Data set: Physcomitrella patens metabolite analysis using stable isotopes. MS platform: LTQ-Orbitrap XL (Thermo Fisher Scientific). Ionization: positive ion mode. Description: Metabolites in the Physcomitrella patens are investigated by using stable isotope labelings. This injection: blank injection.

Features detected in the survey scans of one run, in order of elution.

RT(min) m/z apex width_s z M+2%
31.55 339.136 5.9e3 10 - -
31.55 198.185 4.8e3 15 - -
31.55 348.256 4.3e3 376 - -
31.55 286.201 3.6e3 92 - -
31.55 233.983 3.5e3 112 - -
31.55 380.264 3.5e3 115 - -
31.59 308.207 4.5e3 115 - -
31.59 241.143 3.9e3 176 - -
31.59 391.271 3.2e3 40 - -
31.59 522.327 3.0e3 20 - -
31.63 107.506 3.3e3 138 - -
31.63 593.157 3.3e3 46 - -
31.63 578.850 2.9e3 26 - -
31.67 267.195 3.8e3 451 - -
31.67 578.805 3.2e3 38 - -
31.67 303.199 2.9e3 185 - -
31.71 289.164 4.2e3 28 - -
31.71 228.196 3.0e3 79 - -
31.76 149.023 2.9e3 84 - -
31.80 396.259 5.7e3 363 - -
31.80 288.290 3.6e3 18 - -
31.84 183.988 4.1e3 33 - -
31.89 185.153 4.1e3 138 - -
31.89 490.301 3.2e3 21 - -
31.89 382.243 3.2e3 87 - -
31.93 200.991 3.2e3 21 - -
31.93 285.169 3.1e3 100 - -
31.97 161.153 1.3e4 15 - -
31.97 105.091 7.2e3 13 - -
32.01 159.964 4.1e3 62 - -
32.01 466.264 3.0e3 21 - -
32.06 292.263 9.9e3 13 - -
32.06 136.021 4.2e3 23 - -
32.06 358.259 3.4e3 207 - -
32.10 233.980 3.2e3 82 - -
32.10 157.122 3.1e3 77 - -
32.14 404.264 8.3e3 620 - -
32.14 301.164 4.8e3 38 - -
32.14 245.993 3.6e3 46 - -
32.14 122.096 3.3e3 44 - -
